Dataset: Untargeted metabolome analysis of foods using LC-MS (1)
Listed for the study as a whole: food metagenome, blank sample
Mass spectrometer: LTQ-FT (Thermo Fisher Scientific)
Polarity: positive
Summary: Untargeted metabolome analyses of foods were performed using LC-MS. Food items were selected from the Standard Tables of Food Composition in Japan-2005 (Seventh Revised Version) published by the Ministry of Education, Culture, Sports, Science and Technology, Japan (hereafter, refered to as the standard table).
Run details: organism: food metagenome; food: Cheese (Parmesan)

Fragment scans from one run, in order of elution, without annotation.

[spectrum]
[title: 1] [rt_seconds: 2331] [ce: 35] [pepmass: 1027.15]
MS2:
1008.6948,1.00
1001.9138,0.79
962.4546,0.55
923.5043,0.51
810.6440,0.50
982.1676,0.48
1000.9487,0.47
1003.6233,0.41
960.1183,0.30
1011.8584,0.27
946.0522,0.27
992.4634,0.27
1006.6248,0.26
961.0039,0.24
971.4989,0.24
811.6687,0.19
985.5923,0.18
937.9868,0.18
924.5626,0.17
995.0146,0.15
927.4420,0.15
812.2936,0.14
1009.3035,0.13
739.2623,0.13
995.9314,0.13
869.4799,0.13
1010.6885,0.13
1012.6772,0.13
990.6418,0.12
803.0164,0.12
955.4033,0.12
963.5503,0.12
982.8528,0.12
830.6727,0.11
986.6177,0.11
882.9769,0.11

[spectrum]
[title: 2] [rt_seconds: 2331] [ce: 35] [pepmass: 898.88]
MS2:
864.8611,1.00
810.6092,0.85
880.6808,0.56
881.3531,0.45
811.6491,0.43
885.0865,0.41
831.7237,0.41
809.7510,0.39
887.7936,0.39
835.5577,0.35
863.0322,0.34
834.7452,0.33
816.0196,0.32
886.5190,0.31
784.7885,0.27
804.9977,0.25
821.5345,0.24
857.9357,0.24
806.8863,0.24
803.8163,0.23
746.1510,0.22
701.4634,0.22
869.2715,0.21
876.8397,0.21
875.0616,0.18
713.5956,0.18
812.7584,0.17
860.3744,0.17
800.6412,0.15
740.0417,0.15
779.8519,0.15
766.9094,0.15
732.0644,0.14
770.3858,0.14
836.9545,0.13
827.6120,0.13

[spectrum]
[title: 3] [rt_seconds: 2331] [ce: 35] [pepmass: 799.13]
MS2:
779.5292,1.00
405.8232,0.61
783.2531,0.51
763.7670,0.50
770.9932,0.46
788.4739,0.45
778.5500,0.43
786.7148,0.39
769.1898,0.36
746.2407,0.35
601.0615,0.33
742.7567,0.32
784.1684,0.25
734.2254,0.24
701.6853,0.24
745.6146,0.23
765.3071,0.22
739.4692,0.21
668.7392,0.20
732.1049,0.19
784.9526,0.19
776.2227,0.18
724.3050,0.18
781.5679,0.18
771.8144,0.17
730.7087,0.17
733.6113,0.17
764.3925,0.16
462.4824,0.15
785.7999,0.15
726.2089,0.15
666.8007,0.15
663.1910,0.14
694.6961,0.14
311.2931,0.14
782.2404,0.14

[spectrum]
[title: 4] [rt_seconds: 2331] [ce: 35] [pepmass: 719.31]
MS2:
707.3993,1.00
709.2124,0.73
706.5034,0.24
705.2582,0.23
704.4221,0.16
692.9084,0.14
684.0048,0.12
691.8749,0.09
643.9378,0.09
696.0706,0.09
406.0830,0.08
550.3762,0.08
694.1599,0.07
701.6600,0.07
710.1953,0.07

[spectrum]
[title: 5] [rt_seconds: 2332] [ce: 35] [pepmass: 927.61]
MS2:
810.6171,1.00
903.0690,0.93
913.9156,0.75
811.5372,0.52
892.6624,0.41
881.6669,0.36
856.8882,0.32
911.3592,0.32
890.7607,0.30
876.5387,0.30
826.3712,0.29
899.3354,0.28
777.8724,0.27
908.9628,0.26
895.6759,0.24
893.3232,0.23
848.3392,0.23
862.9722,0.23
814.5040,0.22
866.3474,0.22
914.8571,0.22
902.2498,0.21
912.0716,0.20
832.5195,0.20
888.4336,0.19
913.0723,0.19
897.2119,0.19
830.6336,0.19
869.2974,0.19
904.8600,0.18
865.5768,0.18
775.7612,0.18
808.7225,0.17
871.3729,0.16
805.1170,0.16
860.3702,0.16

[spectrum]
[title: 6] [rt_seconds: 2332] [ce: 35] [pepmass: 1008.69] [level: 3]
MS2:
989.9928,1.00
946.1323,0.67
955.8478,0.58
992.7869,0.49
865.9795,0.45
805.1238,0.39
952.8195,0.36
966.4789,0.33
869.0228,0.20
985.9495,0.18
793.8960,0.16
914.6951,0.14
414.5679,0.14
776.7045,0.13
476.5781,0.12
810.7172,0.11
628.1898,0.10
569.8818,0.09
707.6544,0.08
812.4000,0.08
980.7909,0.08
855.9287,0.07
697.6147,0.06
442.2749,0.06
987.6255,0.05
840.7662,0.05
726.7144,0.05
570.5117,0.04
458.2722,0.03

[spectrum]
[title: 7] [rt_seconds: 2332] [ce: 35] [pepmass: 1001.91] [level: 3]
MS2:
810.6373,1.00
795.0103,0.59
984.3188,0.49
977.7289,0.46
854.1635,0.43
936.3126,0.36
970.4160,0.33
953.7531,0.26
945.6255,0.25
803.1897,0.24
516.2723,0.19
811.9597,0.18
636.8994,0.16
366.1024,0.16
944.7603,0.13
739.1964,0.12
982.8873,0.12
390.6824,0.12
811.3322,0.11
777.4574,0.10
776.7651,0.10
923.9984,0.07
813.0433,0.05

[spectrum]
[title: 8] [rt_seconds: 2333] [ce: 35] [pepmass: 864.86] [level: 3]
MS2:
843.3641,1.00
803.2101,0.77
794.9568,0.74
846.2528,0.63
849.3478,0.34
831.6597,0.25
665.5027,0.18
853.5576,0.18
405.3926,0.12
775.2994,0.10
701.3833,0.09
386.8799,0.09
850.6268,0.08
428.3018,0.07

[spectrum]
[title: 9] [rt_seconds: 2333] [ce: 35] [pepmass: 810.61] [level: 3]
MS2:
516.3723,1.00
793.3674,0.86
765.4261,0.37
651.9225,0.34
636.4521,0.34
776.6713,0.31
499.1849,0.31
517.3959,0.30
698.7055,0.27
697.4996,0.27
662.3848,0.26
634.4097,0.25
469.9935,0.23
451.1819,0.20
425.8753,0.19
360.1651,0.17
563.2344,0.15
679.4958,0.13
629.5756,0.13
434.6146,0.12
619.4021,0.11
550.2233,0.10
360.9627,0.10
794.7689,0.09
714.0380,0.09
393.5592,0.08
652.6867,0.08
669.5162,0.07
707.8251,0.06
402.4549,0.06
775.8257,0.04

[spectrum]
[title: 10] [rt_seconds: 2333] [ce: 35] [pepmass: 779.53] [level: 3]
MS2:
566.4742,1.00
761.7141,0.65
708.9096,0.48
538.5200,0.17

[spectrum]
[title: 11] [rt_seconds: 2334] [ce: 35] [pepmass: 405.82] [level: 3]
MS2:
282.0265,1.00
389.0395,0.73
233.3715,0.66

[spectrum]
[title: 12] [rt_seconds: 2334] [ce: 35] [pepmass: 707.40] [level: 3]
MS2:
681.8649,1.00
693.7983,0.86
673.7792,0.83
689.5889,0.79
692.9247,0.64
695.0770,0.61
652.7401,0.39
595.4178,0.38
626.0786,0.21
661.9227,0.20
550.5029,0.19
686.6456,0.19
598.6373,0.15
628.0308,0.15
571.2802,0.14
667.7610,0.13
688.0231,0.12
604.8093,0.11
414.7397,0.10
619.7291,0.10
662.6025,0.09
379.1347,0.07
639.2482,0.06
485.6541,0.06
696.5702,0.04
609.8575,0.04

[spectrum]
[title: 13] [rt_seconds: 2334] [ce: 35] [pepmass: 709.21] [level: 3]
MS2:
694.0272,1.00
690.5153,0.47
659.4710,0.44
698.4116,0.35
660.2109,0.23
663.0448,0.23
667.8533,0.22
692.5281,0.19
637.0052,0.14
595.4774,0.12
694.9966,0.11
452.5773,0.11
508.5430,0.11
535.7014,0.09
696.4108,0.09
691.1627,0.08
375.7811,0.06
407.5526,0.04
633.1474,0.04
431.6832,0.04
620.7329,0.03

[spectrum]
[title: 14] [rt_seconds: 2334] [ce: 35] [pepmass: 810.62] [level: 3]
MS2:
793.4932,1.00
697.5940,0.71
651.5504,0.62
662.4233,0.55
516.3349,0.41
499.1292,0.37
214.8244,0.33
550.6631,0.30
482.6786,0.28
474.5973,0.27
349.4344,0.22
534.7054,0.22
402.3586,0.22
601.2465,0.21
698.7170,0.21
750.6287,0.21
590.3251,0.20
490.4659,0.17
676.6367,0.17
475.4232,0.17
723.3376,0.17
563.3130,0.13
488.3939,0.13
635.5768,0.13
679.2681,0.12
620.5877,0.11
696.4627,0.10
451.6968,0.10
472.4799,0.09
680.2883,0.09
377.3599,0.08
564.3315,0.08
663.4429,0.08
360.3740,0.08
322.0754,0.07
571.7570,0.07

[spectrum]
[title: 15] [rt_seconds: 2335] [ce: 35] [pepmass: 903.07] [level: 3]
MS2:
881.3908,1.00
889.1270,0.52
778.0651,0.50
872.3839,0.50
827.8928,0.46
859.0352,0.43
835.8229,0.40
811.2452,0.21
899.7007,0.19
873.3042,0.18
505.2465,0.15
887.6890,0.10
360.8820,0.08

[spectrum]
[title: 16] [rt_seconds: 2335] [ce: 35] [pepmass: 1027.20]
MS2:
1009.0623,1.00
1001.5452,0.70
1011.6670,0.38
810.5778,0.37
960.6497,0.32
835.3733,0.28
985.2917,0.28
992.2793,0.28
994.8806,0.26
982.8777,0.23
830.9128,0.23
989.5176,0.23
1002.3035,0.23
859.6554,0.21
1006.4193,0.20
971.2666,0.18
987.2231,0.18
923.7594,0.17
981.8243,0.16
863.2159,0.15
949.2441,0.13
909.6566,0.13
811.6375,0.12
963.5000,0.12
949.9863,0.12
805.3148,0.12
1007.6470,0.11
1003.2676,0.11
993.1442,0.11
932.2070,0.11
836.9640,0.11
945.7368,0.11
738.7765,0.10
1005.3953,0.10
1015.2896,0.10
969.6965,0.09

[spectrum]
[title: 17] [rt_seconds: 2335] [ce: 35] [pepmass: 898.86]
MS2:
810.4988,1.00
882.8936,0.76
864.9509,0.66
835.3875,0.64
860.2311,0.61
881.3899,0.47
862.0465,0.42
868.1788,0.30
769.6987,0.28
811.5641,0.27
878.7446,0.27
883.7311,0.26
884.8427,0.24
888.6140,0.23
746.2711,0.22
857.0170,0.21
859.3460,0.21
858.1951,0.20
864.3412,0.19
870.1596,0.18
793.7422,0.18
834.5328,0.17
837.2776,0.17
846.1646,0.15
869.2960,0.15
648.2280,0.14
871.5074,0.14
789.9232,0.14
805.4073,0.14
809.3040,0.13
863.4077,0.13
795.5408,0.13
737.5747,0.13
840.7177,0.12
760.5185,0.12
785.5436,0.10

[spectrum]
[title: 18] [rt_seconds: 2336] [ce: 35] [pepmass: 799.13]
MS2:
781.1824,1.00
785.2103,0.86
783.4775,0.61
769.1850,0.50
788.2302,0.46
779.8586,0.42
763.6967,0.41
786.4015,0.39
765.2578,0.37
789.0654,0.36
588.0213,0.33
405.9256,0.30
742.8113,0.30
771.3328,0.27
776.0328,0.26
701.7841,0.26
739.8292,0.25
759.8947,0.25
778.7277,0.24
714.6311,0.23
728.3262,0.21
702.9946,0.19
732.9038,0.19
643.9523,0.18
692.2811,0.18
758.3248,0.17
778.0290,0.17
745.6384,0.17
669.8453,0.17
781.9185,0.17
713.5674,0.16
741.6109,0.16
634.5568,0.15
730.6390,0.15
739.0275,0.15
756.2769,0.15

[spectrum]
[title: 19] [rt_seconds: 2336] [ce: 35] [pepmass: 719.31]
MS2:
707.3190,1.00
709.0077,0.52
405.9781,0.21
705.3775,0.20
709.7964,0.17
692.9139,0.11
694.7000,0.08
657.4521,0.06

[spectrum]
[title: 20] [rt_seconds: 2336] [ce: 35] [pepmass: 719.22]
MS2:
707.3179,1.00
709.3615,0.45
708.5560,0.09
685.9816,0.08
696.0695,0.08
704.7550,0.07
705.6866,0.07
406.1385,0.07
665.1455,0.06
640.4384,0.05
694.9890,0.05
694.0013,0.04

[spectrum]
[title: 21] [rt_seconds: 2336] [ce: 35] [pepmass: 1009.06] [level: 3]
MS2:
946.0284,1.00
928.1836,0.82
979.5051,0.55
918.3845,0.48
960.7661,0.43
396.0379,0.41
865.5310,0.35
974.9849,0.28
743.8871,0.24
993.6516,0.19
694.5441,0.19
838.5461,0.18
880.4611,0.17
988.1821,0.17
923.8270,0.16
729.6439,0.14
810.4034,0.14
958.0526,0.14
715.4730,0.11
986.8308,0.11
992.9397,0.11
679.6422,0.09
397.1240,0.07
629.4330,0.06
827.3683,0.06
878.7577,0.05

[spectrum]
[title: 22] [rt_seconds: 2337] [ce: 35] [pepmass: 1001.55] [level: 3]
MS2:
810.4611,1.00
951.1162,0.53
811.5336,0.28
668.6281,0.22
945.4022,0.21
813.0302,0.18
922.8965,0.14
778.4054,0.14
793.5214,0.08
971.7611,0.08
507.2484,0.06
867.9672,0.04

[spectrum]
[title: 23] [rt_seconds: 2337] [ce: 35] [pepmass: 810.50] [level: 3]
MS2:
516.3668,1.00
697.2562,0.90
793.5363,0.55
401.7590,0.52
679.5601,0.45
455.1373,0.33
651.6334,0.28
694.5192,0.28
403.5106,0.26
751.6648,0.23
637.3956,0.22
553.1492,0.20
520.8023,0.19
261.2703,0.18
617.9713,0.18
420.0117,0.17
713.7398,0.14
377.1393,0.13
591.2405,0.12
750.3889,0.12
499.0853,0.12
775.8035,0.11
697.8574,0.11
732.5895,0.11
680.6642,0.10
776.6129,0.10
652.2568,0.09
748.5728,0.09
663.4181,0.08
474.6999,0.07
392.0655,0.04
329.2520,0.04
523.0362,0.04

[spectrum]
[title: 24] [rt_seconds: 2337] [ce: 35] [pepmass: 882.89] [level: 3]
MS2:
792.8555,1.00
829.5193,0.83
865.2518,0.70
861.7784,0.65
326.2151,0.64
775.4860,0.44
810.6611,0.42
872.1979,0.31
863.7139,0.18
845.0620,0.12
863.0712,0.09

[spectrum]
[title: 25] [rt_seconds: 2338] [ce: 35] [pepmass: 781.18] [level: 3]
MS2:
664.9782,1.00
762.9243,0.69
710.9808,0.49
766.1348,0.13
459.5717,0.11
537.4044,0.10
490.7115,0.10
763.6569,0.07
713.3991,0.05
730.0863,0.05
742.2093,0.05

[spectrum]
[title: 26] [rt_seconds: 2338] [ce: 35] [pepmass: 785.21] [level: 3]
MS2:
763.8477,1.00
766.8796,0.29
776.1745,0.29
668.6016,0.28
759.3953,0.28
760.9963,0.21
441.9787,0.18
758.3944,0.15
466.5605,0.08
709.4205,0.08

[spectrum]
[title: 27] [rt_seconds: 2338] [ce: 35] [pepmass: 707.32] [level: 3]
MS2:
692.6984,1.00
657.5773,0.71
699.6609,0.68
694.3849,0.64
697.9068,0.55
678.1535,0.55
634.8387,0.51
688.0608,0.49
668.6143,0.44
573.2841,0.44
588.0134,0.36
667.6006,0.32
583.5089,0.30
597.4755,0.24
608.3349,0.22
514.5135,0.21
263.9991,0.20
695.4001,0.18
662.1884,0.16
596.8333,0.15
516.3951,0.11
472.4270,0.10
652.5135,0.09
630.2149,0.09
616.3580,0.09
278.0513,0.07
651.6031,0.06
680.4612,0.06
686.5644,0.06
683.9966,0.05
673.7142,0.03

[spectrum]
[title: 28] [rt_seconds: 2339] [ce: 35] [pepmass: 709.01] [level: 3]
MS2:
697.4536,1.00
514.2209,0.70
624.4084,0.69
652.3593,0.66
639.7245,0.63
472.6663,0.57
688.8471,0.54
588.1405,0.42
692.5693,0.40
667.8036,0.38
582.3163,0.31
640.5762,0.31
522.4528,0.30
644.3079,0.29
477.3834,0.27
689.8884,0.26
699.4186,0.21
442.3167,0.20
606.9943,0.16
700.9063,0.10
641.2775,0.08
269.2181,0.07
669.8149,0.05
436.6028,0.05
490.7682,0.05
563.5095,0.04

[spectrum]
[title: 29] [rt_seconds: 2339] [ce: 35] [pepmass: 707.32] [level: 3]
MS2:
691.7839,1.00
689.6458,0.50
647.0718,0.39
682.0674,0.34
694.2789,0.29
648.7905,0.27
631.1710,0.25
694.9407,0.23
692.9434,0.23
697.4008,0.15
684.2154,0.15
484.6127,0.11
604.8613,0.09
668.0811,0.09
571.8605,0.07
608.4135,0.06
614.1758,0.06
463.1004,0.06
573.5684,0.04
647.8672,0.04
698.7729,0.03

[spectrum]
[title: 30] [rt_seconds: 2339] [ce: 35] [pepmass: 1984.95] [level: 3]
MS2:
1961.5674,1.00
1940.0166,0.53
1970.5217,0.45
1975.6414,0.30
1899.6084,0.29
1946.3054,0.26
1968.3889,0.25
1929.0061,0.21
1973.9626,0.21
1947.8318,0.19
1923.9727,0.18
1930.6772,0.17
1951.8804,0.17
1928.0476,0.15
1979.0718,0.15
1894.7512,0.14
1983.1526,0.13
1937.7327,0.13
1949.1135,0.12
1955.8286,0.12
1936.9949,0.12
1967.2898,0.12
1909.9468,0.11
1943.3445,0.11
1944.4861,0.10
1976.5466,0.09
1981.2979,0.06
1957.4185,0.06
1924.6804,0.05
1888.8831,0.05
1907.8152,0.05
1956.4534,0.05
1905.3762,0.04
1965.8303,0.04
1960.0386,0.04
1958.3831,0.04

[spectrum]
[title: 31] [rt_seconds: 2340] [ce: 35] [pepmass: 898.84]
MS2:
810.5313,1.00
864.8399,0.80
880.9992,0.63
883.0970,0.51
811.4916,0.49
870.2311,0.45
835.2886,0.38
863.7875,0.30
878.3882,0.28
887.4514,0.27
868.2241,0.27
806.4593,0.25
843.4185,0.25
861.6786,0.22
805.3260,0.22
794.7861,0.22
812.5325,0.21
874.3757,0.21
803.2943,0.20
830.8442,0.19
837.5698,0.19
713.5460,0.18
858.0936,0.18
869.4575,0.18
778.6946,0.18
881.8769,0.18
886.2795,0.18
739.1417,0.17
876.1561,0.16
848.5527,0.16
770.5146,0.16
798.7106,0.15
879.0104,0.15
851.6628,0.14
866.7629,0.13
836.4902,0.13

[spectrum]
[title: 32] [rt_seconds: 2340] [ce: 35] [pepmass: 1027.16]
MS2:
1008.8757,1.00
1001.1079,0.38
1001.9919,0.37
1006.2018,0.35
810.5739,0.30
994.4454,0.24
962.6473,0.24
960.9373,0.21
945.4868,0.21
1003.6162,0.21
992.3546,0.19
923.5903,0.18
1010.9846,0.18
951.9988,0.16
971.4412,0.16
1011.9310,0.14
811.6125,0.14
835.3229,0.14
985.1980,0.14
957.8949,0.12
1002.8326,0.12
909.9196,0.12
986.1475,0.10
916.4717,0.10
960.1962,0.10
959.4735,0.10
983.4846,0.10
932.0897,0.10
970.8293,0.09
1000.3962,0.09
830.7026,0.09
1007.3193,0.09
1013.3118,0.08
739.2681,0.08
987.2744,0.08
864.8966,0.07

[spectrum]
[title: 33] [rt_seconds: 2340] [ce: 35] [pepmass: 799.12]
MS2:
783.7634,1.00
779.7529,0.76
785.1310,0.63
778.8436,0.54
774.5662,0.54
405.8735,0.52
781.4123,0.50
788.5620,0.44
771.3586,0.44
765.7769,0.37
701.6319,0.36
769.0410,0.35
667.6442,0.31
766.9506,0.31
772.6436,0.30
709.8157,0.30
713.5176,0.28
746.0728,0.27
742.7825,0.27
740.7084,0.25
759.7370,0.23
760.7360,0.22
750.9413,0.22
777.6561,0.20
786.3549,0.20
787.0259,0.20
764.6950,0.19
761.9533,0.19
739.1463,0.18
782.6355,0.17
696.4557,0.17
731.6077,0.17
773.4037,0.17
682.9339,0.16
753.0440,0.16
775.3144,0.14

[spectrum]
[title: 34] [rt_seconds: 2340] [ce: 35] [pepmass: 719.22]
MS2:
707.3925,1.00
709.3311,0.34
708.4678,0.12
706.1423,0.11
703.5904,0.11
405.8726,0.11
697.2643,0.10
705.1811,0.10
691.7419,0.07
550.3925,0.07
526.3599,0.07

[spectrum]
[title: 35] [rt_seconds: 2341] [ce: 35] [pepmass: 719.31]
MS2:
707.4371,1.00
709.3834,0.44
705.2027,0.22
406.0841,0.12
708.7574,0.12
706.1506,0.08
710.2625,0.07
550.3372,0.07

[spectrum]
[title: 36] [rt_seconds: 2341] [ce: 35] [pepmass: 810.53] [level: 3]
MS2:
516.5163,1.00
697.5302,0.60
679.3475,0.36
662.3908,0.29
532.3297,0.19
256.3802,0.19
340.3188,0.18
765.2566,0.16
517.4749,0.15
251.9612,0.15
619.1678,0.14
419.5156,0.14
793.2686,0.11
447.2325,0.10
473.3076,0.10
779.6369,0.09
651.6234,0.09
713.8174,0.08
681.4123,0.07
488.3486,0.07
495.5309,0.07
637.6038,0.06
480.3448,0.05
402.1929,0.04
233.2101,0.03

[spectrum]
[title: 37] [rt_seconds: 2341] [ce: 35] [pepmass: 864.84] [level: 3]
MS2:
652.9400,1.00
827.8804,0.96
615.8796,0.83
811.7824,0.38
643.8224,0.22

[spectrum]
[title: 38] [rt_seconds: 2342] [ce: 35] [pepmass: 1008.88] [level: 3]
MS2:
991.5876,1.00
977.2729,0.85
925.0375,0.79
983.1005,0.78
976.6313,0.62
894.6307,0.59
954.3707,0.55
990.7247,0.54
962.5994,0.50
935.1224,0.43
959.5962,0.43
554.8129,0.37
810.6808,0.32
956.3594,0.30
852.0304,0.28
331.6648,0.26
923.5796,0.23
950.1523,0.21
919.8790,0.19
811.3669,0.18
886.9060,0.12
589.6543,0.12
963.2659,0.11
971.0640,0.09
651.4829,0.08
787.5210,0.07
784.1605,0.06

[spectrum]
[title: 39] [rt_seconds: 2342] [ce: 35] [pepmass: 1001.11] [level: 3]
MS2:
980.3793,1.00
864.9485,0.96
888.3542,0.86
786.3464,0.74
810.5588,0.71
795.0216,0.70
924.0242,0.67
835.8503,0.51
833.4087,0.38
851.6052,0.28
921.6422,0.24
965.8018,0.23

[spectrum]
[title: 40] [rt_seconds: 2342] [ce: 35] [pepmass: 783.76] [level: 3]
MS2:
758.4902,1.00
667.8572,0.40
719.1555,0.36
461.4032,0.10
262.3921,0.07
726.9716,0.06
